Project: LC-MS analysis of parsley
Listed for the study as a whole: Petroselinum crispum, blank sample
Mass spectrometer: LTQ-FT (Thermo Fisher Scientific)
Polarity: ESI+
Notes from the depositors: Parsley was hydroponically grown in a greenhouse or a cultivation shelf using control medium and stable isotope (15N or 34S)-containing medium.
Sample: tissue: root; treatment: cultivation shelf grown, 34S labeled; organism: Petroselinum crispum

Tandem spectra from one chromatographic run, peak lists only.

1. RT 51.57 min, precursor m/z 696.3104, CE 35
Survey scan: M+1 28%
271.189:356 272.109:208 273.168:156 288.308:138 315.150:647 316.152:434 333.284:260 351.271:408 362.172:736 369.227:254 371.308:251 372.320:119 387.405:142 405.208:263 445.286:257 454.299:163 475.244:126 498.261:329 516.365:650 534.405:144 550.402:352 563.144:163 567.388:461 634.394:120 652.460:172 677.351:134 678.376:999 679.408:419

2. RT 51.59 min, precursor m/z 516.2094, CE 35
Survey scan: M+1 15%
177.783:77 194.100:77 205.192:396 237.141:93 271.217:127 272.997:85 341.373:110 361.943:211 365.934:178 393.050:93 394.221:93 404.018:103 425.860:196 435.039:85 442.432:284 443.039:98 451.849:382 454.183:220 457.134:137 469.379:85 472.268:407 474.241:380 478.186:111 484.415:102 486.216:102 498.165:999 499.115:197 504.057:255

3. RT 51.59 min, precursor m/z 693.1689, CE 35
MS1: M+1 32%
271.112:999 272.182:126 313.272:18 405.160:12 433.122:22 445.219:35 475.210:41 501.296:27 519.173:376 520.174:81 607.119:159 608.225:35 649.164:28 675.098:38 676.341:18

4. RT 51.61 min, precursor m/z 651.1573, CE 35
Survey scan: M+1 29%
271.075:999 313.033:12 403.254:23 433.216:57 475.112:33 501.214:14 519.115:622 565.188:48

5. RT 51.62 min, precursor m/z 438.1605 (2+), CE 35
130.037:23 309.219:18 310.116:78 322.195:19 351.737:56 355.531:23 363.878:79 364.727:326 372.835:74 373.687:204 377.690:31 378.763:55 391.725:24 399.677:55 400.602:234 406.632:18 415.478:94 416.257:307 419.298:28 420.451:34 429.018:999 429.743:31 548.469:23 565.491:21 566.274:71 567.324:20 702.485:18 746.355:31

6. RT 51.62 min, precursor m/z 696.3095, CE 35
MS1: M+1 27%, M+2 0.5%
233.053:89 271.108:172 272.148:88 288.244:72 299.212:77 315.148:999 316.185:344 333.341:135 351.247:224 362.200:328 369.307:113 370.385:70 371.346:84 387.363:69 405.410:111 423.047:71 445.291:76 454.476:93 498.322:123 516.391:315 534.408:74 550.343:186 563.110:420 564.241:135 567.486:167 609.120:116 678.376:489 679.419:210

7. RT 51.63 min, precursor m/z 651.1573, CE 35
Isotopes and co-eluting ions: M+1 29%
271.103:999 272.116:209 403.331:21 433.146:47 434.130:16 475.190:33 519.143:606 520.131:223 565.170:63 566.285:22 607.223:10 633.224:11

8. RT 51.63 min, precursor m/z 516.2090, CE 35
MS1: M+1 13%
204.984:612 236.203:184 261.256:132 323.267:184 325.255:131 339.053:131 361.139:114 366.363:97 377.859:227 385.665:82 392.441:132 410.397:97 422.364:80 426.944:97 429.230:123 431.505:97 440.053:131 448.003:305 449.719:166 453.404:97 461.913:89 472.300:357 474.307:705 480.207:209 493.759:149 498.204:999 507.362:342 511.509:192

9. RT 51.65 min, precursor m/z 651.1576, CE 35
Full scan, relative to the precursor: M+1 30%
271.086:999 403.242:22 433.207:56 475.102:32 501.229:12 519.145:639 565.158:57

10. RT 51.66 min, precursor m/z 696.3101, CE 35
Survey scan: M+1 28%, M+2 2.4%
232.916:23 271.026:51 273.160:24 299.096:70 300.170:27 315.128:999 316.131:236 333.246:37 351.312:69 362.146:100 369.308:27 371.423:32 405.208:31 445.278:28 447.228:24 477.176:51 498.390:36 516.353:96 519.200:47 550.435:54 563.150:459 564.212:147 567.439:51 609.166:85 610.128:27 677.332:25 678.376:140 679.384:86

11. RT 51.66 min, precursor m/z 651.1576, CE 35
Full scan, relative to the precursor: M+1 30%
271.130:999 272.136:188 313.215:12 403.316:23 433.139:42 434.217:14 475.180:34 476.235:12 501.316:12 519.138:639 520.161:199 565.172:67 566.243:16

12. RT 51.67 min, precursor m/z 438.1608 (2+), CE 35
129.973:12 181.045:11 309.101:12 310.146:73 322.321:30 351.847:36 364.837:254 373.825:226 377.882:11 378.832:33 391.994:46 400.713:148 401.375:32 406.619:11 407.433:16 416.354:206 420.437:18 429.353:999 548.329:24 549.339:11 554.237:11 566.248:63 567.373:17 728.334:23 746.193:22

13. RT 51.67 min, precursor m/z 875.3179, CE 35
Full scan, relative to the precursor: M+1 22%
292.073:18 419.478:25 437.249:140 504.303:26 548.247:49 564.388:47 565.339:95 566.359:455 567.561:37 568.423:32 599.370:21 684.259:27 701.872:53 702.488:159 710.393:45 727.269:29 728.417:300 744.201:19 745.735:129 746.445:353 782.299:20 800.215:30 813.357:126 814.436:67 831.248:999 839.508:39 856.569:113 857.440:579

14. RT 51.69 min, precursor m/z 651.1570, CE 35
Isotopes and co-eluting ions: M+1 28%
271.104:999 313.194:10 403.245:23 433.239:54 475.200:35 501.270:12 519.142:652 565.116:59 633.342:10

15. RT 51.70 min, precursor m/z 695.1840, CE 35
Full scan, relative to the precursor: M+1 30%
271.095:37 272.124:29 299.120:63 300.182:19 315.142:999 447.312:14 477.235:53 519.145:52 520.212:18 545.209:17 563.116:441 608.648:32 609.284:68 651.185:13 677.216:23

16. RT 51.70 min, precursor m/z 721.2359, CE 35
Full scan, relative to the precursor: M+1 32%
271.082:999 272.113:47 313.206:13 433.094:480 434.077:32 541.299:10 558.307:12 559.297:103 703.418:11

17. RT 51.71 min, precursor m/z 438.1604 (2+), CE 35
129.929:16 181.106:13 300.432:13 310.128:69 322.160:39 351.663:26 364.053:15 364.865:269 373.776:305 378.023:11 378.972:20 391.723:27 392.332:11 400.794:199 406.892:21 415.666:11 416.286:141 416.924:22 420.448:24 429.325:999 430.322:11 548.339:48 549.266:14 554.243:18 566.286:56 567.273:18 728.404:26 746.279:24

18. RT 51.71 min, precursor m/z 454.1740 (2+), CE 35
300.741:17 308.322:15 310.106:45 311.085:16 316.837:17 338.112:114 342.405:16 352.202:14 364.053:31 364.714:79 373.503:125 380.583:414 381.217:60 389.574:999 390.313:50 391.232:26 406.253:17 416.629:229 417.385:20 422.576:55 429.539:17 435.314:17 436.364:70 437.702:63 438.443:60 445.218:85 598.335:19 649.082:26

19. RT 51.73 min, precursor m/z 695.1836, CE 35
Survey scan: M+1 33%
271.147:22 299.148:67 300.149:17 315.149:999 357.258:11 447.251:14 477.181:55 519.172:43 545.219:16 563.171:424 609.121:86 651.122:15 677.206:17

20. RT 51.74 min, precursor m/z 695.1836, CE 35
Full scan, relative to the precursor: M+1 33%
299.155:65 300.264:22 315.185:999 316.171:75 447.258:17 477.169:46 519.173:42 545.220:15 563.140:458 564.235:54 609.130:96 651.140:19 677.181:16

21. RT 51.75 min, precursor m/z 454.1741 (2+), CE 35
310.188:11 338.182:36 373.598:35 379.254:16 380.643:191 381.268:19 389.594:999 390.314:45 416.628:205 422.718:25 436.432:15 438.256:122 444.720:25 445.546:72 649.431:20 778.390:11

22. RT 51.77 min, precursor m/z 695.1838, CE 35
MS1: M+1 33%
271.168:11 299.219:72 300.175:18 315.167:999 357.240:10 447.339:11 477.212:49 519.163:42 545.259:15 563.133:415 609.134:81 651.245:15 677.277:13

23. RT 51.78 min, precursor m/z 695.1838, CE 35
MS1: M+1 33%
299.139:57 300.169:21 315.149:999 316.187:79 447.215:13 477.149:47 519.220:44 545.202:13 563.156:456 564.148:50 609.120:92 651.120:18 677.190:14

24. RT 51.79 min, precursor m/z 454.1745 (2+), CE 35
310.230:16 338.184:53 352.215:16 364.676:17 373.687:45 379.935:45 380.803:225 389.064:235 389.753:999 416.660:264 417.379:31 422.554:15 436.134:39 438.015:74 445.356:78 566.333:14 598.322:11 649.297:43 778.316:10

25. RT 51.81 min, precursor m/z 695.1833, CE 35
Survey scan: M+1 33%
299.154:62 300.216:22 315.155:999 316.175:83 447.230:15 477.142:44 519.162:39 545.229:17 563.130:448 564.196:51 609.133:83 610.212:13 651.175:17 677.118:13

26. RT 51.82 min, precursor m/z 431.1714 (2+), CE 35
130.001:81 144.968:46 163.953:29 181.050:51 276.729:33 292.554:39 293.585:136 310.037:40 315.195:84 320.294:37 326.074:36 329.274:97 349.265:65 357.503:953 358.334:79 365.862:343 366.677:999 393.066:141 393.724:237 421.482:39 422.520:81 423.440:65 457.187:32 552.344:78 585.291:148 586.326:44 588.343:90 603.287:84

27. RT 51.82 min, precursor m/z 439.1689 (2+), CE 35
130.015:11 164.043:12 178.981:11 284.912:12 301.629:164 302.248:38 310.180:38 323.265:127 328.366:12 337.445:14 365.813:999 366.928:13 374.744:901 392.615:13 401.743:185 407.907:15 421.324:16 430.216:241 568.261:35 570.279:19 586.250:15 601.475:19 602.294:18 619.412:15

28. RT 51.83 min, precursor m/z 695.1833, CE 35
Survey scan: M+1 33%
299.143:73 300.129:62 301.178:58 302.193:12 315.136:999 316.146:883 317.158:578 362.280:16 448.254:17 449.320:12 477.102:19 478.107:45 479.115:53 516.269:15 517.459:25 519.207:17 520.162:43 521.263:68 547.240:19 563.150:120 564.137:339 565.263:565 609.174:17 610.347:79 611.265:123 653.287:26 678.605:47 679.353:58

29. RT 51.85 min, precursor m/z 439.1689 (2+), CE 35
130.008:21 164.025:18 179.044:15 284.795:17 300.854:65 301.687:271 309.581:15 310.211:49 314.567:23 322.304:31 323.225:146 337.205:20 364.894:210 365.767:999 373.867:223 374.690:839 392.567:22 400.855:55 401.713:170 407.682:23 429.518:92 430.368:139 568.148:61 570.335:31 601.296:24 602.258:34 619.382:20 748.398:18

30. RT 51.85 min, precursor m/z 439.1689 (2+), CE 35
130.031:15 164.019:14 179.042:16 284.875:19 301.683:235 302.353:37 310.131:30 314.621:12 323.198:116 323.878:26 328.457:12 337.149:17 356.541:11 365.838:999 366.826:13 374.770:927 392.742:14 401.243:15 401.901:168 407.693:18 430.355:140 568.181:38 569.291:11 570.345:20 601.376:15 602.302:22 619.410:15

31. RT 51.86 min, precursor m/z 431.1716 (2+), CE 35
130.033:92 145.026:57 180.974:55 276.766:50 292.569:59 293.588:175 310.167:59 315.268:99 328.214:42 329.244:129 335.170:50 348.410:43 349.303:62 356.862:413 357.754:859 365.832:636 366.736:999 392.875:176 393.726:289 422.119:82 422.760:60 423.400:90 552.333:73 585.317:142 586.348:55 587.806:45 588.416:80 603.515:59

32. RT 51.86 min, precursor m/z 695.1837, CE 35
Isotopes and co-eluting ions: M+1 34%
270.981:13 272.087:17 299.139:63 300.186:69 301.147:46 315.156:999 316.127:941 317.227:580 358.372:15 448.268:16 449.283:14 477.131:26 478.073:45 479.056:53 517.357:17 520.064:41 521.226:57 547.183:23 563.160:145 564.163:393 565.173:626 609.065:22 610.118:67 611.116:120 652.269:28 653.233:34 678.323:30 679.342:50

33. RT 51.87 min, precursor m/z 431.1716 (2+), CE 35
130.000:51 145.095:33 163.990:16 181.050:41 276.843:33 293.616:142 294.238:18 302.324:20 310.157:24 315.211:82 320.394:23 326.134:20 329.267:76 335.323:20 348.374:16 349.343:50 356.508:20 357.790:708 366.745:999 393.813:253 422.449:67 423.437:58 552.208:55 585.323:91 586.327:30 588.304:84 603.325:60 732.278:24

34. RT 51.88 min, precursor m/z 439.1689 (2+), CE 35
129.929:14 179.016:16 284.828:14 301.565:295 310.203:35 314.694:11 323.085:142 337.267:25 365.681:999 374.589:898 375.389:12 392.707:10 401.016:36 401.715:160 407.746:14 421.314:11 430.061:73 430.829:30 568.143:50 570.336:21 601.370:28 602.332:27 619.320:20

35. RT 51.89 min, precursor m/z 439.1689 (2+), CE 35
129.947:11 164.065:13 179.081:19 284.656:11 301.759:281 310.255:26 323.299:158 328.376:11 337.324:15 365.861:980 366.730:19 374.759:999 392.805:13 401.719:161 402.342:30 407.704:15 430.209:63 430.963:42 568.164:37 569.406:11 570.357:19 601.303:16 602.217:23 619.277:18 748.354:12

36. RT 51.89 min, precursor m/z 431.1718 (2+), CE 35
130.004:94 145.035:50 181.064:62 276.769:51 292.874:103 293.663:181 310.153:41 314.300:70 315.163:82 329.248:89 348.363:59 349.327:69 356.865:464 357.777:852 365.800:664 366.700:999 392.867:180 393.702:335 421.445:54 422.561:112 423.426:84 457.229:39 552.207:123 585.385:151 586.306:86 588.313:113 601.406:36 603.355:72

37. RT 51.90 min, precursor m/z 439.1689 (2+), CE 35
130.030:13 179.073:13 284.875:17 301.820:241 310.208:20 323.382:125 337.127:12 365.885:933 366.822:23 374.814:999 375.752:11 401.813:163 407.805:17 430.545:57 431.309:11 568.212:31 569.221:12 570.272:20 601.410:12 602.294:22 619.321:12

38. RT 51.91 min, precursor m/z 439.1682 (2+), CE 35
130.018:15 164.026:14 178.980:18 284.765:20 301.579:307 310.146:34 323.134:151 328.195:11 337.292:17 365.699:999 374.637:883 392.621:19 401.656:187 407.618:14 430.321:98 568.159:50 569.785:13 570.435:25 601.336:23 602.350:23 619.212:26 748.339:11

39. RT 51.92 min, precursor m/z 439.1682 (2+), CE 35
130.061:14 179.100:14 284.837:12 301.806:248 310.264:28 323.325:126 337.341:17 365.902:943 366.817:15 374.790:999 392.904:11 401.819:170 407.644:14 430.543:59 568.212:35 570.237:20 601.319:13 602.257:24 619.319:15 748.276:11

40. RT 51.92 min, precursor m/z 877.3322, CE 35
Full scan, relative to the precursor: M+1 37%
421.236:14 439.347:11 566.323:12 567.293:24 601.273:350 602.332:12 617.341:20 618.525:79 619.336:584 655.192:20 673.344:28 712.449:75 728.561:21 730.256:999 746.474:29 747.439:168 748.340:937 802.415:19 832.301:19 841.462:63 858.600:107 859.375:375

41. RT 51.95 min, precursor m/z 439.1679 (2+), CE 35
130.023:13 163.925:11 178.987:15 284.844:14 301.823:260 310.178:21 314.825:12 323.397:130 337.196:11 365.901:957 366.800:25 374.796:999 401.859:177 407.628:14 430.537:51 431.248:11 568.222:28 569.403:12 570.275:17 601.401:14 602.283:21 619.276:16

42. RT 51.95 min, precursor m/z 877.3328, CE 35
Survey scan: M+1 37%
421.407:13 457.413:10 567.433:12 600.471:39 601.364:344 617.362:17 619.242:690 655.368:22 673.401:26 712.417:74 728.557:16 729.618:136 730.392:938 746.480:37 747.507:190 748.329:999 802.388:20 832.389:17 840.951:29 841.578:46 858.331:66 859.383:450

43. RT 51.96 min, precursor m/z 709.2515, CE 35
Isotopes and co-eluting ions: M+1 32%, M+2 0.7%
207.069:109 271.133:42 271.988:43 290.238:54 307.181:48 309.043:41 310.224:67 322.150:373 323.389:87 340.119:67 365.292:89 369.261:160 385.063:41 430.079:62 438.268:64 439.207:335 440.003:62 505.349:54 529.330:44 579.640:83 586.584:57 664.912:52 666.988:50 672.259:60 678.486:134 679.332:166 690.164:171 691.477:999

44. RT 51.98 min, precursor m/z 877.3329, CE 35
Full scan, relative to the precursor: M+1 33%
421.394:14 439.388:16 457.312:10 567.315:14 600.533:37 601.332:304 602.210:14 617.331:23 619.318:700 654.887:10 655.499:23 673.385:30 712.304:71 728.397:13 729.625:162 730.400:894 746.493:31 747.541:171 748.330:999 784.431:11 802.446:22 832.410:13 840.615:12 841.493:61 858.431:81 859.400:441

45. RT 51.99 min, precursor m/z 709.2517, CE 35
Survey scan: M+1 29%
207.129:174 270.999:69 290.264:67 291.177:62 310.110:58 322.154:452 323.364:110 340.175:138 347.340:84 369.129:58 419.368:67 430.260:78 438.261:155 439.327:217 477.059:76 528.677:65 563.542:109 606.394:90 643.200:72 655.683:74 661.528:60 665.511:84 670.928:62 673.413:58 679.209:251 680.519:86 690.593:444 691.510:999

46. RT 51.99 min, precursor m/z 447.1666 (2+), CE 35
181.100:17 292.786:13 300.776:13 307.902:16 309.059:52 310.133:85 322.176:32 330.494:25 331.313:32 336.254:17 363.768:10 364.804:65 372.894:257 373.677:759 374.384:41 382.041:105 382.750:155 400.720:39 409.570:102 429.367:20 437.992:999 438.801:30 566.377:69 584.374:15 599.293:31 617.598:10

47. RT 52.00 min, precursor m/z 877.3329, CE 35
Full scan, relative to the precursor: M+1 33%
421.295:13 601.339:229 602.375:39 619.296:531 620.354:50 655.355:13 673.393:18 712.378:53 730.359:744 731.399:95 748.254:999 749.321:106 802.483:16 841.407:33 859.359:357 860.455:47

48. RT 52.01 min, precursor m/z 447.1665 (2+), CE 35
180.972:16 300.694:23 308.278:17 309.230:43 310.094:107 321.937:23 330.983:52 336.095:23 341.287:11 363.691:17 364.914:80 372.856:284 373.743:999 374.894:14 381.784:99 382.704:210 400.779:36 408.764:29 409.777:99 415.725:14 429.437:30 437.355:257 438.207:816 566.349:81 584.282:11 599.447:20 602.219:19 746.407:12

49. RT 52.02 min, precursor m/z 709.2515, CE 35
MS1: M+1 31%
206.987:267 310.220:217 322.174:704 323.330:163 325.297:248 340.133:116 366.678:128 369.040:239 438.200:170 439.193:224 440.034:94 525.215:98 528.691:214 529.433:109 547.285:131 562.337:166 563.382:159 578.999:203 580.665:179 643.254:116 647.584:99 673.249:99 677.747:186 679.273:427 680.243:144 690.256:192 691.483:999 692.463:202

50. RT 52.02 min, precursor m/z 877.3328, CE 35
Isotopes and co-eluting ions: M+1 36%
601.259:243 602.377:59 619.332:524 620.334:82 673.426:18 712.387:56 713.444:17 730.360:765 731.387:167 748.275:999 749.396:176 784.151:13 802.391:12 841.264:31 859.380:365 860.487:81

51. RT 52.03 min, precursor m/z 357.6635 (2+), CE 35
129.995:347 142.023:28 159.009:120 179.101:36 220.064:234 241.606:130 284.033:291 284.686:63 292.249:136 293.179:999 311.373:34 319.198:50 320.178:362 320.839:50 325.673:45 326.319:57 339.333:37 340.456:51 348.063:142 349.153:706 349.825:84 427.199:94 439.182:128 556.213:215 567.426:165 568.343:137 584.770:35 585.475:70
